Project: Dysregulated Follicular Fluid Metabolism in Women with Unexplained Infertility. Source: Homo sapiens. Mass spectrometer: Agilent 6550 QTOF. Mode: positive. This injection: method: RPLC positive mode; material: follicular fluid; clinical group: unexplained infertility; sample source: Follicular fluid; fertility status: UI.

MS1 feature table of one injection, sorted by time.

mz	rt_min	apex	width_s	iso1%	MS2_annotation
752.453	9.10	6.9e4	18	68
577.359	9.10	5.5e4	12	56
498.639	9.10	5.4e4	12	47
104.105	9.10	4.9e4	76	-
492.628	9.10	3.6e4	18	76
499.955	9.10	3.0e4	18	67
634.444	9.14	1.1e5	24	35
515.306	9.14	4.0e4	39	47
459.243	9.14	2.8e4	48	-
518.316	9.20	6.6e5	54	25	C24H50NNaO7P+
760.453	9.20	2.2e5	15	73
742.486	9.20	1.3e5	27	36
702.491	9.20	1.3e5	27	36
599.372	9.20	7.7e4	15	58
512.979	9.20	7.0e4	15	74
762.934	9.20	5.6e4	15	77
774.465	9.20	5.5e4	18	75
318.251	9.20	5.3e4	27	19
507.309	9.20	3.9e4	15	83
514.630	9.20	3.1e4	15	66
751.938	9.20	2.7e4	15	-
522.349	9.24	2.6e6	33	25	C26H53NO7P+
786.512	9.24	1.5e5	23	38
782.465	9.24	1.5e5	15	75
570.347	9.24	8.3e4	42	30
678.470	9.24	8.1e4	24	38
784.943	9.24	4.0e4	15	78
426.351	9.24	2.9e4	32	28
746.517	9.30	1.3e5	27	38
621.385	9.30	1.1e5	15	55
527.654	9.30	6.9e4	15	81
504.337	9.30	4.6e4	60	29
521.979	9.30	3.8e4	15	-
796.481	9.30	3.7e4	19	75
476.306	9.30	3.4e4	30	27
529.310	9.30	3.3e4	15	69
482.353	9.34	1.2e5	33	23
542.324	9.34	1.0e5	14	49
804.478	9.34	1.0e5	15	77
480.338	9.34	7.9e4	33	25
722.495	9.34	5.5e4	27	38
476.230	9.34	4.7e4	30	24
806.955	9.34	3.1e4	15	72
543.981	9.34	3.0e4	15	-
536.654	9.34	2.9e4	15	97
510.349	9.39	1.8e5	30	23
830.537	9.39	1.5e5	27	40
643.398	9.39	1.3e5	14	58
790.543	9.39	1.1e5	27	42
548.363	9.45	1.7e5	33	28
508.369	9.45	1.2e5	30	25
520.257	9.45	6.8e4	30	26
826.490	9.45	6.2e4	15	77
557.004	9.45	5.1e4	15	87
766.520	9.45	3.3e4	27	44
665.411	9.49	1.3e5	15	60
874.563	9.49	1.2e5	27	44
834.568	9.49	8.1e4	24	41
548.288	9.49	2.7e4	37	33
564.358	9.54	1.2e5	30	40
564.282	9.54	6.0e4	30	27
572.361	9.54	4.7e4	36	34
571.680	9.54	4.0e4	15	82
848.503	9.54	3.5e4	15	82
449.618	9.54	3.0e4	15	72
679.420	9.54	2.7e4	18	53
546.348	9.59	4.7e5	67	29	C28H52NO7P [M+H]+
687.424	9.59	1.4e5	16	62
918.588	9.59	8.8e4	28	42
878.593	9.59	5.0e4	25	47
464.294	9.59	4.6e4	16	62
642.469	9.59	3.5e4	24	44
587.379	9.59	3.4e4	25	48
397.304	9.59	3.3e4	28	30
468.308	9.59	3.1e4	30	36
458.618	9.59	3.1e4	12	69
524.365	9.64	5.3e6	27	28	LPC 18:0, C26H54NO7P [M+H]+
608.384	9.64	1.2e5	28	-
609.391	9.64	9.6e4	24	-
506.353	9.64	5.6e4	33	28
686.496	9.64	5.3e4	24	56
610.386	9.64	5.1e4	24	25
726.489	9.64	4.3e4	28	40
608.308	9.64	3.9e4	31	42
440.403	9.64	3.5e4	24	32
490.323	9.64	3.3e4	24	50
709.437	9.70	1.0e5	15	70
652.409	9.70	8.4e4	25	-
227.197	9.70	7.7e4	53	17
730.521	9.70	7.6e4	21	45
770.516	9.70	7.1e4	25	40
962.613	9.70	5.7e4	22	46
478.968	9.70	5.0e4	15	64
609.894	9.70	3.3e4	22	-
473.295	9.70	2.9e4	15	82
922.618	9.70	2.8e4	25	50
550.380	9.75	2.7e5	25	29
653.418	9.75	1.6e5	22	54
631.406	9.75	9.4e4	21	61
814.542	9.75	8.7e4	22	41
512.337	9.75	3.2e4	25	58
633.883	9.75	2.9e4	21	74
723.446	9.75	2.7e4	22	62
731.449	9.81	8.3e4	19	65
774.547	9.81	8.2e4	22	40
540.418	9.81	6.8e4	21	32
696.435	9.81	5.6e4	24	-
493.644	9.81	4.5e4	15	73
655.896	9.81	4.1e4	22	75
645.418	9.81	3.5e4	36	-
534.348	9.81	3.2e4	27	51
697.445	9.85	2.1e5	21	67
675.432	9.85	1.8e5	21	65
858.568	9.85	9.4e4	21	43
902.593	9.85	7.8e4	21	43
818.573	9.85	6.9e4	18	44
677.909	9.85	5.2e4	21	71
508.320	9.85	4.4e4	11	68
740.460	9.85	3.3e4	24	-
436.336	9.90	1.6e5	21	25
391.279	9.90	1.4e5	21	22
413.260	9.90	1.1e5	21	26
699.921	9.90	6.0e4	24	77
862.598	9.90	5.2e4	18	42
753.462	9.90	5.0e4	18	79
149.020	9.90	3.1e4	21	-
696.363	9.90	2.9e4	33	45
719.458	9.95	2.2e5	24	74
721.934	9.95	6.9e4	24	70
946.618	9.95	5.2e4	24	47
775.474	9.95	4.0e4	17	72
522.994	9.95	3.5e4	15	24
754.519	9.95	2.9e4	24	-
906.623	9.95	2.8e4	24	50
682.356	10.00	1.7e6	20	35
637.298	10.00	1.5e6	20	32
741.470	10.00	2.2e5	23	71
659.279	10.00	1.2e5	18	32
654.324	10.00	1.1e5	20	33
668.339	10.00	9.2e4	20	32
974.637	10.00	7.2e4	27	56
743.947	10.00	6.6e4	23	76
321.310	10.00	6.5e4	24	22
581.234	10.00	6.5e4	18	25
255.228	10.00	3.9e4	46	19
714.526	10.00	3.5e4	20	39
990.643	10.00	3.1e4	23	-
468.434	10.00	2.9e4	20	33
675.666	10.00	2.7e4	17	50
338.337	10.04	1.2e6	24	21
763.484	10.04	2.0e5	24	76
765.960	10.04	6.0e4	21	77
667.432	10.04	4.7e4	37	64
798.545	10.04	4.6e4	24	-
537.669	10.04	2.9e4	14	81
785.496	10.09	1.8e5	21	79
689.445	10.09	6.3e4	33	73
787.973	10.09	5.6e4	18	79
842.572	10.09	5.3e4	21	-
802.577	10.09	5.0e4	18	40
552.345	10.09	3.1e4	15	71
552.391	10.09	2.7e4	43	35
807.510	10.15	1.5e5	18	82
733.471	10.15	1.0e5	30	75
711.459	10.15	8.6e4	33	70
568.449	10.15	6.6e4	18	33
886.597	10.15	5.7e4	21	52
809.986	10.15	4.6e4	18	77
846.603	10.15	4.4e4	18	47
713.936	10.15	2.7e4	24	70
829.521	10.19	1.2e5	21	80
755.486	10.19	1.1e5	31	70
777.498	10.19	1.1e5	27	82
578.409	10.19	6.0e4	31	32
930.623	10.19	4.5e4	21	52
831.998	10.19	3.3e4	21	91
757.962	10.19	3.0e4	25	88
890.628	10.19	3.0e4	18	50
735.949	10.19	3.0e4	24	82
559.025	10.19	2.9e4	18	84
573.700	10.19	2.7e4	22	93
799.512	10.25	1.0e5	28	80
821.523	10.25	8.6e4	25	82
851.535	10.25	8.2e4	22	84
873.546	10.25	6.2e4	19	80
779.975	10.25	3.3e4	22	78
283.258	10.25	3.2e4	37	-
681.447	10.25	3.1e4	28	64
419.309	10.25	2.7e4	22	-
843.538	10.30	7.0e4	22	84
725.474	10.30	5.4e4	28	72
865.549	10.30	5.1e4	29	88
456.434	10.30	4.6e4	19	30
703.462	10.30	4.3e4	25	69
464.366	10.30	3.5e4	25	28
895.561	10.30	3.2e4	19	100
411.424	10.35	7.0e4	20	28
640.541	10.35	6.4e4	20	37
747.488	10.35	6.4e4	25	77
887.565	10.35	3.5e4	20	87
564.430	10.35	2.9e4	35	37
568.483	10.35	2.8e4	16	36
642.557	10.41	1.1e5	20	36
769.500	10.41	6.9e4	26	68
791.514	10.41	6.5e4	29	80
619.482	10.41	4.2e4	20	-
415.205	10.41	2.9e4	99	27
484.466	10.46	2.3e5	17	30
813.525	10.46	6.2e4	26	79
835.539	10.46	4.8e4	39	93
857.550	10.46	4.4e4	38	84
609.273	10.46	4.1e4	92	34
622.530	10.46	3.3e4	17	37
460.262	10.52	7.1e4	41	28
879.563	10.52	3.0e4	38	91
804.521	10.52	2.8e4	20	82
430.373	10.58	7.9e4	16	46
429.366	10.58	4.5e4	20	-
512.498	10.63	1.5e6	16	32
675.535	10.63	3.0e5	19	39	C37H75N2O6P [M+H]+
531.401	10.63	1.8e5	16	30
568.419	10.63	9.0e4	16	41
592.459	10.63	7.2e4	19	35
576.459	10.63	2.9e4	20	-
697.515	10.63	2.7e4	19	-
701.552	10.68	6.5e5	19	44	SM 34:2;O2, C39H77N2O6P [M+H]+
723.529	10.68	5.6e4	19	41
884.654	10.68	4.2e4	15	50
968.675	10.68	3.9e4	15	49
840.629	10.68	3.7e4	15	49
924.648	10.68	3.5e4	15	48
928.680	10.68	3.5e4	15	53
796.603	10.68	3.0e4	19	46
537.528	10.73	1.5e5	15	36
725.547	10.73	1.3e5	15	42
689.550	10.73	9.3e4	18	37
744.502	10.73	6.9e4	12	76
722.491	10.73	5.1e4	15	70
700.476	10.73	3.0e4	15	73
972.705	10.73	2.7e4	12	58
703.567	10.78	2.1e6	18	41
540.529	10.78	7.7e5	15	37
184.070	10.78	1.5e5	18	7
810.542	10.78	1.2e5	15	85
832.554	10.78	1.2e5	15	87
788.527	10.78	1.1e5	15	81
766.517	10.78	9.4e4	15	77
730.527	10.78	4.0e4	15	43
736.502	10.78	3.6e4	18	76
835.030	10.78	2.9e4	18	-
813.017	10.78	2.8e4	15	-
791.005	10.78	2.7e4	15	-
854.565	10.84	1.1e5	15	91
824.554	10.84	9.4e4	20	89
876.578	10.84	9.4e4	15	91
802.542	10.84	8.7e4	20	77
846.568	10.84	8.7e4	20	93
868.580	10.84	8.0e4	20	93
729.580	10.84	7.3e4	24	50
898.591	10.84	7.2e4	20	95
781.030	10.84	5.8e4	15	18
920.603	10.84	5.2e4	20	98
942.616	10.84	3.3e4	16	97
708.503	10.88	2.6e5	13	43
780.542	10.88	2.4e5	20	41
663.445	10.88	1.8e5	13	43
756.544	10.88	1.4e5	20	43
568.558	10.88	7.4e4	18	36
890.593	10.88	6.6e4	16	94
912.605	10.88	5.4e4	16	91
732.543	10.88	5.0e4	24	41
838.569	10.88	4.0e4	20	84
816.556	10.88	3.8e4	20	86
860.581	10.88	3.8e4	20	88
565.558	10.88	3.5e4	16	37
794.546	10.88	3.5e4	16	75
934.619	10.88	3.5e4	20	104
882.595	10.88	3.1e4	20	92
772.531	10.88	3.0e4	20	71
750.526	10.88	2.8e4	20	52
804.541	10.93	4.6e4	30	-
830.560	10.93	2.7e4	24	-
758.561	11.01	2.5e6	31	42	PC 34:2, C42H80NO8P [M+H]+
782.561	11.01	1.5e6	26	45
806.560	11.01	4.2e5	26	50
731.595	11.01	5.4e4	43	49
766.563	11.07	3.3e4	28	48
784.576	11.13	8.8e5	39	44
523.550	11.13	4.7e5	31	34
808.575	11.13	3.1e5	39	41
768.579	11.13	5.9e4	43	44
734.559	11.23	4.9e4	47	41
757.611	11.23	3.2e4	47	-
760.576	11.28	9.8e5	47	40	PC 34:1, C42H82NO8P [M+H]+
794.595	11.28	7.9e4	40	44
770.593	11.35	2.7e4	38	41
786.593	11.40	1.3e6	39	43	PC 36:2, C44H84NO8P [M+H]+
810.592	11.40	6.6e5	38	51	C46H85NO8P+
834.591	11.40	1.3e5	35	52
746.595	11.40	2.7e4	39	40
812.607	11.50	5.2e5	33	48	PC 38:3, C46H86NO8P [M+H]+
785.643	11.50	2.6e5	36	-
836.606	11.50	1.2e5	29	47
796.608	11.50	4.7e4	33	43
811.660	11.54	5.0e5	33	71
838.620	11.54	5.8e4	30	43
822.625	11.54	2.9e4	30	46
787.656	11.60	3.0e5	29	56
799.658	11.60	7.3e4	31	54
840.635	11.60	3.9e4	26	46
848.641	11.60	2.7e4	26	53
813.675	11.67	1.6e6	32	49	SM 42:2;O2, C47H93N2O6P [M+H]+
850.658	11.67	9.6e4	20	50	PC O-42:5, C50H92NO7P [M+H]+
801.672	11.67	5.1e4	33	49
184.070	11.67	3.9e4	29	6
876.672	11.67	3.7e4	29	-
872.760	11.78	1.6e5	18	57
878.690	11.78	8.3e4	36	-
896.758	11.78	5.2e4	16	61
846.743	11.78	3.8e4	20	50
922.773	11.78	3.6e4	18	63
870.742	11.78	3.2e4	20	57
900.792	11.83	3.9e5	23	58
874.776	11.83	3.8e5	20	57
898.775	11.83	1.4e5	18	56
924.790	11.83	9.9e4	23	59
848.759	11.83	7.5e4	18	51
902.807	11.87	7.8e5	26	61
876.791	11.87	4.4e5	23	51
926.806	11.87	1.8e5	23	56
850.774	11.87	6.7e4	23	51
879.714	11.87	5.3e4	19	55
888.789	11.87	4.7e4	23	53
577.510	11.87	3.9e4	20	37
950.804	11.87	3.0e4	23	63
369.347	11.93	6.1e5	46	27
928.821	11.93	2.3e5	22	57
890.804	11.93	4.6e4	26	55
952.819	11.93	4.2e4	22	60
881.743	11.93	3.7e4	22	54
904.822	11.97	7.0e5	29	57
930.837	11.97	2.1e5	23	56
954.834	11.97	3.6e4	23	54
835.655	12.10	6.2e4	74	-
671.564	12.10	3.8e4	43	47
540.527	12.14	2.8e4	79	35
666.609	12.26	4.4e4	50	45
694.640	12.32	1.3e5	49	49
718.640	12.32	9.3e4	271	51
460.262	12.38	5.5e4	141	-
315.227	12.49	3.5e4	101	24
342.165	12.55	2.5e5	38	18
682.354	12.73	3.3e4	103	37
810.591	15.43	1.9e5	205	45	PC 38:4, C46H84NO8P [M+H]+
784.575	15.49	2.7e5	209	-
812.606	15.49	1.1e5	205	-	PC 38:3, C46H86NO8P [M+H]+
786.592	15.56	3.6e5	205	41	PC 36:2, C44H84NO8P [M+H]+
566.562	15.56	2.8e4	274	-
761.579	15.75	1.2e5	205	-
565.559	16.21	7.6e4	271	-
537.528	16.26	1.1e5	271	34
582.585	16.26	4.9e4	260	37
610.616	16.26	4.3e4	257	41
338.336	16.66	7.8e4	26	21
609.272	16.66	6.8e4	38	34
813.675	16.71	4.5e5	22	47	SM 42:2;O2, C47H93N2O6P [M+H]+
758.562	16.77	1.0e6	23	44	PC 34:2, C42H80NO8P [M+H]+
786.593	16.77	4.8e5	19	42	PC 36:2, C44H84NO8P [M+H]+
760.576	16.77	4.8e5	19	38	PC 34:1, C42H82NO8P [M+H]+
782.561	16.77	4.8e5	23	49
784.576	16.77	4.1e5	19	42
703.567	16.77	2.7e5	23	36
810.591	16.77	2.3e5	19	44	PC 38:4, C46H84NO8P [M+H]+
811.659	16.77	1.5e5	19	57
806.560	16.77	1.5e5	19	46
808.575	16.77	1.4e5	19	39
812.606	16.77	1.2e5	19	43
785.642	16.77	1.0e5	19	-
787.656	16.77	9.9e4	19	41
834.590	16.77	3.9e4	19	49
731.596	16.77	3.1e4	23	47
734.560	16.77	2.7e4	19	39
836.604	16.77	2.7e4	19	44
701.550	16.83	3.2e4	23	45
524.365	16.90	6.7e5	23	28
577.262	16.90	6.8e4	34	36
563.246	16.90	4.1e4	34	33
550.378	16.90	3.1e4	23	30
496.334	16.96	2.5e6	20	24	C24H51NO7P+
520.334	16.96	5.1e5	16	27
522.349	16.96	4.3e5	20	25
544.333	16.96	2.0e5	20	26
546.347	16.96	1.1e5	20	26
518.315	16.96	9.1e4	20	25
568.332	16.96	3.8e4	20	32	C28H52NNaO7P+
494.317	16.96	3.5e4	20	25
104.105	16.96	2.9e4	23	-
342.165	17.10	8.0e4	23	19
179.063	17.51	8.6e4	32	-
177.067	17.51	5.2e4	28	8
